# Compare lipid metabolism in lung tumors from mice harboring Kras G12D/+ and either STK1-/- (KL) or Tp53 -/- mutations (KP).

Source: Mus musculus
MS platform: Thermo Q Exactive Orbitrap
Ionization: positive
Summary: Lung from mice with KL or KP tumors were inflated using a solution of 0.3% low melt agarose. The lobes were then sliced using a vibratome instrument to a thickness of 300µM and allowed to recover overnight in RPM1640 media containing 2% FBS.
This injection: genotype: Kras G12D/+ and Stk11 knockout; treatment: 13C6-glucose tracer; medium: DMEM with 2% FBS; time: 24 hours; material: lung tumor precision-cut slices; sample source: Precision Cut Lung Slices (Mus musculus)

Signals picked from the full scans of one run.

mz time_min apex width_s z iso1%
782.607 13.48 2.8e6 7 1 60
558.526 13.48 2.7e6 5 - -
573.577 13.48 2.2e6 5 - -
774.601 13.48 1.9e6 7 1 48
1160.002 13.48 1.9e6 4 1 64
905.737 13.48 1.8e6 8 1 35
610.620 13.48 1.6e6 4 - -
617.644 13.48 1.2e6 5 - -
614.572 13.48 9.9e5 4 - -
584.614 13.48 7.7e5 5 - -
625.559 13.48 7.0e5 7 - -
594.506 13.49 6.1e6 6 1 34
601.591 13.49 6.1e6 6 - -
578.594 13.49 5.4e6 5 1 41
563.543 13.49 5.3e6 5 - -
825.656 13.49 5.2e6 8 - -
570.567 13.49 4.5e6 5 1 44
560.533 13.49 4.4e6 6 - -
561.537 13.49 4.2e6 5 - -
580.601 13.49 3.9e6 5 1 29
572.574 13.49 3.1e6 5 - -
611.624 13.49 2.9e6 5 1 49
613.631 13.49 2.9e6 5 1 34
559.530 13.49 2.5e6 5 - -
607.470 13.49 2.3e6 6 1 52
874.669 13.49 2.3e6 6 1 66
609.617 13.49 2.2e6 6 - -
582.607 13.49 2.1e6 5 - -
615.637 13.49 1.9e6 6 1 42
607.611 13.49 1.8e6 4 1 63
596.574 13.49 1.8e6 5 - -
1163.013 13.49 1.6e6 5 1 81
593.563 13.49 1.5e6 5 - -
820.706 13.49 1.5e6 14 - -
610.480 13.49 1.3e6 5 1 32
763.593 13.49 9.2e5 8 - -
909.814 13.49 8.0e5 8 - -
837.547 13.49 7.3e5 93 - -
737.579 13.50 2.2e6 15 - -
834.601 13.50 1.8e6 2 1 33
787.606 13.50 1.7e6 10 - -
780.552 13.50 7.3e5 14 - -
797.626 13.50 7.0e5 7 - -
800.654 13.51 3.2e6 13 1 52
595.570 13.51 2.1e6 6 - -
624.556 13.51 2.0e6 6 - -
861.764 13.51 1.3e6 13 - -
831.743 13.51 1.2e6 6 1 33
796.711 13.51 7.7e5 14 1 55
527.503 13.52 2.7e6 5 1 35
593.502 13.52 1.4e6 6 - -
509.493 13.53 4.1e6 10 1 37
544.530 13.53 1.9e6 5 1 49
826.659 13.53 1.7e6 7 - -
819.658 13.54 2.1e6 8 1 51
892.680 13.54 1.6e6 13 - -
730.351 13.54 1.5e6 5 1 29
646.548 13.54 8.9e5 7 - -
644.551 13.55 3.2e6 6 - -
821.664 13.56 7.2e5 25 - -
568.530 13.57 1.4e6 6 - -
830.708 13.57 7.1e5 7 1 61
1050.773 13.58 1.2e6 6 1 62
956.738 13.58 1.1e6 6 1 76
655.549 13.58 7.4e5 5 - -
579.582 13.58 7.4e5 6 - -
996.733 13.59 1.0e6 6 1 66
998.808 13.59 8.2e5 23 - -
911.780 13.59 8.1e5 18 - -
861.681 13.60 2.3e6 6 1 54
756.552 13.60 1.6e6 24 - -
812.697 13.60 9.0e5 5 - -
850.668 13.61 6.5e6 8 1 51
800.617 13.61 3.0e6 7 1 55
795.708 13.61 1.4e6 19 - -
833.711 13.61 2.1e6 7 1 56
663.475 13.61 2.0e6 6 1 34
754.536 13.61 6.8e5 30 - -
996.801 13.62 2.7e6 21 1 68
999.812 13.62 2.7e6 18 1 68
627.606 13.62 1.8e6 6 - -
954.751 13.62 1.8e6 25 1 70
984.895 13.62 1.6e6 40 - -
836.236 13.62 1.6e6 5 1 40
654.545 13.62 1.4e6 7 - -
848.616 13.62 1.3e6 6 1 50
632.562 13.62 1.0e6 8 1 62
618.575 13.62 7.6e5 5 - -
598.540 13.63 3.4e6 6 1 37
792.695 13.63 2.5e6 7 - -
610.593 13.64 1.1e6 6 - -
728.640 13.64 1.1e6 8 1 70
620.521 13.65 5.0e6 6 1 35
835.238 13.65 3.3e6 5 - -
712.587 13.65 2.5e6 13 1 58
625.600 13.65 1.8e6 6 1 44
952.806 13.65 1.6e6 22 - -
827.672 13.65 1.5e6 9 1 34
623.593 13.65 1.4e6 6 1 62
1263.119 13.65 1.2e6 4 1 57
952.745 13.65 1.2e6 23 - -
798.682 13.65 9.5e5 5 - -
1001.818 13.65 9.4e5 19 - -
611.595 13.65 7.9e5 5 - -
621.586 13.65 6.9e5 6 - -
948.792 13.66 6.1e6 28 - -
684.569 13.66 2.5e6 5 1 47
1314.202 13.66 2.5e6 3 1 90
596.598 13.66 2.5e6 6 1 41
667.527 13.66 2.0e6 6 1 39
705.661 13.66 1.9e6 6 1 38
592.569 13.66 1.8e6 6 1 41
633.485 13.66 1.8e6 6 1 49
594.576 13.66 1.5e6 5 1 36
590.564 13.66 1.5e6 6 1 57
878.760 13.66 1.3e6 14 1 53
1292.220 13.66 1.1e6 4 1 113
847.758 13.66 1.0e6 27 - -
1212.035 13.66 8.7e5 5 - -
1026.774 13.66 8.1e5 6 1 100
636.496 13.66 8.1e5 6 - -
805.740 13.66 7.2e5 6 - -
584.542 13.66 6.8e5 5 - -
890.663 13.67 3.7e6 7 1 57
645.546 13.67 2.1e6 4 - -
648.555 13.67 2.1e6 6 1 43
588.556 13.67 1.2e6 6 1 50
670.536 13.67 1.0e6 5 1 46
598.604 13.67 8.0e5 5 - -
632.615 13.68 1.1e6 6 - -
640.624 13.68 7.1e5 5 - -
951.803 13.69 5.8e6 24 - -
843.666 13.69 5.5e6 10 1 27
535.508 13.69 4.9e6 7 1 34
553.519 13.69 3.9e6 6 1 39
917.733 13.69 3.6e6 12 1 65
570.546 13.69 3.6e6 6 1 40
826.668 13.69 2.5e6 9 - -
827.740 13.69 1.8e6 7 1 52
804.694 13.69 1.5e6 6 - -
825.675 13.69 1.0e6 9 - -
986.757 13.69 9.1e5 7 1 61
764.522 13.69 8.1e5 6 - -
1296.126 13.69 7.4e5 7 - -
964.739 13.69 7.3e5 15 - -
867.717 13.70 4.9e6 12 - -
1076.789 13.70 2.5e6 6 1 91
874.632 13.70 2.0e6 7 1 58
1002.774 13.70 1.9e6 7 1 69
825.734 13.70 1.6e6 8 - -
915.727 13.70 1.3e6 10 1 58
831.753 13.70 9.8e5 6 1 55
830.751 13.70 8.1e5 7 - -
864.838 13.70 7.1e5 31 - -
900.684 13.70 7.0e5 7 - -
824.616 13.71 4.1e6 6 1 48
918.686 13.71 1.1e6 7 - -
672.554 13.71 1.0e6 5 - -
864.708 13.72 2.3e6 13 1 61
853.656 13.72 9.1e5 5 - -
623.501 13.73 7.8e6 7 1 48
669.545 13.73 5.1e6 6 1 48
823.666 13.73 2.3e6 8 1 66
822.724 13.73 2.2e6 8 1 79
565.519 13.73 1.5e6 8 - -
829.747 13.73 1.2e6 9 - -
826.738 13.73 9.1e5 9 - -
833.760 13.73 8.5e5 7 - -
840.648 13.73 7.0e5 9 1 58
914.723 13.74 1.6e6 13 - -
639.475 13.74 9.5e5 7 1 66
782.705 13.74 9.3e5 11 - -
694.537 13.74 8.9e5 5 - -
916.679 13.75 5.6e6 8 1 56
691.527 13.75 3.9e6 6 1 45
868.721 13.75 2.4e6 12 - -
703.561 13.75 1.0e6 5 1 67
658.576 13.75 9.5e5 6 - -
583.509 13.75 7.6e5 9 - -
668.561 13.75 4.7e6 6 - -
622.613 13.75 3.0e6 6 1 47
705.568 13.75 1.3e6 6 - -
1276.045 13.75 9.2e5 4 1 76
866.663 13.76 6.0e6 8 - -
781.702 13.76 1.5e6 13 - -
669.564 13.78 2.6e6 6 - -
957.867 13.78 2.4e6 38 - -
740.523 13.78 1.7e6 6 1 36
804.781 13.78 1.3e6 11 1 58
739.606 13.78 9.0e5 12 - -
883.806 13.78 7.7e5 18 - -
850.632 13.79 6.3e6 6 1 58
666.639 13.79 4.4e6 6 1 49
867.667 13.79 2.8e6 8 - -
1052.790 13.79 1.8e6 6 1 64
962.757 13.79 1.1e6 5 1 75
849.681 13.79 8.5e5 15 - -
751.713 13.80 2.1e6 10 1 67
621.546 13.80 1.9e6 12 - -
951.742 13.80 1.6e6 24 - -
746.696 13.80 1.5e6 10 - -
660.558 13.80 1.5e6 6 1 44
750.710 13.80 1.4e6 11 - -
778.691 13.80 1.1e6 13 - -
765.759 13.80 9.2e5 12 1 55
765.613 13.80 9.1e5 6 - -
876.684 13.81 2.0e6 9 1 49
747.700 13.81 1.8e6 9 1 72
599.503 13.81 1.7e6 8 - -
757.733 13.81 1.2e6 11 1 63
917.836 13.81 1.0e6 34 - -
761.746 13.81 9.0e5 11 1 72
826.633 13.81 3.1e6 8 1 57
740.676 13.83 5.7e6 12 1 53
808.622 13.83 4.6e6 12 1 38
745.693 13.83 3.2e6 11 - -
1028.790 13.83 2.6e6 6 1 63
749.706 13.83 2.1e6 11 - -
753.720 13.83 1.9e6 12 1 53
916.833 13.83 1.7e6 31 - -
763.753 13.83 8.6e5 12 1 67
914.662 13.83 8.2e5 7 1 60
760.743 13.83 7.0e5 10 - -
956.864 13.84 3.5e6 37 - -
670.537 13.84 2.4e6 5 - -
712.587 13.84 1.8e6 6 1 38
881.739 13.84 1.8e6 16 1 35
674.571 13.84 9.9e5 8 - -
684.504 13.84 7.8e5 5 - -
888.823 13.84 7.3e5 13 - -
879.733 13.84 7.0e5 14 - -
648.555 13.85 3.6e6 6 1 39
772.274 13.85 2.8e6 5 1 65
654.618 13.85 2.0e6 7 - -
985.899 13.85 1.0e6 38 - -
889.825 13.85 9.1e5 15 - -
521.493 13.86 8.1e5 9 - -
672.629 13.87 3.2e6 6 1 49
683.501 13.87 1.2e6 6 - -
679.561 13.87 9.1e5 5 - -
896.711 13.87 8.6e5 13 1 58
671.541 13.87 7.9e5 4 - -
877.726 13.88 2.8e6 14 1 64
880.736 13.88 2.8e6 14 - -
885.811 13.88 2.2e6 20 - -
808.779 13.88 1.0e6 15 - -
655.621 13.88 8.9e5 7 - -
676.551 13.88 8.8e5 6 - -
820.819 13.88 7.8e5 15 - -
694.610 13.88 7.2e5 9 - -
585.524 13.88 7.2e6 6 1 38
630.618 13.88 3.1e6 7 1 52
837.764 13.88 2.3e6 15 1 53
834.755 13.88 1.7e6 18 1 61
823.829 13.88 1.6e6 14 - -
565.519 13.88 1.6e6 6 1 43
675.532 13.88 1.6e6 5 1 34
871.690 13.88 1.4e6 9 1 52
813.548 13.88 9.2e5 34 - -
971.789 13.88 8.8e5 19 - -
633.564 13.88 7.6e5 5 - -
835.870 13.88 7.5e5 12 - -
653.551 13.89 2.3e6 12 1 57
600.556 13.89 8.4e5 7 - -
568.529 13.90 9.9e5 5 - -
928.776 13.90 7.2e5 14 1 61
890.723 13.91 3.9e6 29 - -
758.605 13.91 1.8e6 8 1 43
738.603 13.91 1.4e6 14 - -
825.836 13.91 1.2e6 14 1 51
803.762 13.91 1.1e6 12 - -
659.575 13.91 1.1e6 6 - -
932.864 13.91 9.6e5 25 1 66
624.555 13.91 7.8e5 13 - -
824.833 13.91 7.6e5 14 - -
643.527 13.92 6.9e6 9 1 43
657.567 13.92 2.4e6 7 - -
842.719 13.92 2.3e6 7 - -
807.776 13.92 1.9e6 13 - -
819.816 13.92 1.2e6 12 - -
822.826 13.92 9.1e5 15 - -
811.789 13.93 2.0e6 14 1 63
656.561 13.93 1.6e6 14 - -
798.746 13.93 1.6e6 14 - -
805.769 13.93 1.0e6 12 - -
817.809 13.93 9.4e5 14 - -
806.772 13.93 9.2e5 14 - -
622.549 13.93 8.8e5 12 - -
815.802 13.93 8.7e5 13 - -
817.653 13.93 7.6e5 8 1 63
884.807 13.94 2.8e6 23 - -
891.727 13.94 2.5e6 28 1 42
809.782 13.94 1.8e6 15 1 76
646.537 13.94 1.8e6 6 1 45
652.551 13.94 9.0e5 5 - -
659.501 13.94 6.9e5 9 - -
831.856 13.94 6.8e5 14 1 74
942.695 13.95 2.7e6 8 1 72
655.561 13.95 2.0e6 6 - -
796.739 13.95 6.7e6 15 1 55
910.822 13.95 3.2e6 39 - -
821.822 13.95 1.4e6 14 - -
818.813 13.95 8.2e5 13 - -
893.733 13.96 5.7e6 28 1 59
670.611 13.96 2.9e6 6 1 47
652.642 13.96 2.4e6 6 1 44
970.786 13.96 1.5e6 19 - -
800.654 13.96 8.0e5 9 - -
664.682 13.96 7.0e5 4 - -
634.613 13.97 3.1e6 8 1 53
616.603 13.97 2.8e6 13 1 40
662.675 13.97 7.0e5 5 - -
691.597 13.98 2.7e6 6 1 45
693.543 13.98 1.6e6 7 1 52
876.647 13.98 1.3e6 6 1 62
717.614 13.98 1.1e6 7 - -
776.653 13.98 1.0e6 9 1 51
660.669 13.98 7.9e5 5 - -
852.684 13.99 1.4e6 18 1 54
938.854 13.99 1.1e6 18 - -
714.603 14.00 3.5e6 9 1 50
836.797 14.00 1.1e6 17 - -
692.654 14.00 7.3e5 6 1 55
671.561 14.01 2.6e6 6 1 46
794.687 14.02 5.2e6 6 1 47
800.707 14.02 2.2e6 6 1 45
911.826 14.02 2.1e6 33 - -
667.598 14.02 1.3e6 6 - -
718.641 14.02 8.8e5 15 - -
705.577 14.02 7.6e5 5 1 52
834.679 14.02 4.4e6 5 1 47
615.580 14.02 9.7e5 7 1 45
834.790 14.03 5.4e6 25 1 58
667.506 14.03 2.9e6 5 1 50
658.577 14.03 1.6e6 6 - -
632.634 14.03 1.2e6 6 1 56
641.551 14.03 7.2e5 5 - -
716.634 14.04 5.9e6 16 1 57
773.653 14.04 2.7e6 6 1 54
803.701 14.05 5.0e6 6 1 59
918.695 14.05 4.7e6 7 1 61
636.558 14.05 1.4e6 5 1 51
660.629 14.05 9.5e5 6 1 57
626.572 14.06 1.2e6 7 1 42
591.534 14.06 1.1e6 5 1 35
764.620 14.06 7.1e5 5 - -
681.618 14.07 6.7e6 6 1 45
802.669 14.07 2.3e6 9 1 49
931.842 14.07 9.2e5 30 - -
784.622 14.07 8.4e5 6 - -
904.678 14.07 7.1e5 5 - -
614.576 14.07 6.8e5 6 - -
823.725 14.09 2.3e6 9 - -
894.694 14.09 2.6e6 10 1 63
1067.644 14.09 9.0e5 9 1 71
831.752 14.11 2.5e6 8 1 51
827.739 14.11 2.0e6 7 1 53
830.718 14.11 8.2e5 5 - -
821.719 14.12 6.4e6 9 1 49
853.655 14.12 2.5e6 8 1 55
825.733 14.12 1.1e6 9 1 62
824.731 14.12 1.1e6 8 - -
1245.530 14.12 8.4e5 7 2 76
1630.393 14.13 6.6e6 5 1 109
835.766 14.14 1.5e6 7 1 57
830.750 14.14 1.3e6 8 - -
636.628 14.16 6.8e5 6 1 58
838.560 14.16 7.1e5 15 - -
644.595 14.17 1.5e6 6 1 63
626.626 14.17 1.2e6 6 1 41
880.679 14.17 7.7e5 7 1 64
924.793 14.18 6.5e6 26 - -
927.802 14.18 6.3e6 25 1 28
658.576 14.18 1.6e6 5 - -
899.747 14.18 1.2e6 20 - -
1004.789 14.18 9.4e5 6 1 70
608.616 14.19 1.3e6 6 1 47
930.751 14.20 2.0e6 18 - -
607.612 14.20 1.2e6 5 - -
664.587 14.21 6.0e6 6 1 49
647.561 14.21 1.4e6 6 1 36
863.697 14.21 1.1e6 8 1 56
656.569 14.21 9.7e5 6 - -
940.738 14.22 2.7e6 19 - -
668.625 14.22 1.3e6 14 - -
876.683 14.22 1.0e6 9 - -
828.683 14.22 9.0e5 19 - -
927.741 14.22 1.8e6 18 - -
628.551 14.22 1.7e6 16 - -
677.654 14.22 1.4e6 5 1 40
931.754 14.22 1.3e6 17 - -
654.666 14.24 1.2e6 5 - -
636.656 14.24 1.2e6 5 - -
554.523 14.24 9.3e5 6 - -
622.577 14.25 2.5e6 7 1 45
888.783 14.25 8.6e5 19 - -
877.688 14.25 7.6e5 9 1 64
570.546 14.26 3.1e6 6 1 41
575.502 14.26 1.7e6 8 1 44
786.600 14.26 1.4e6 3 - -
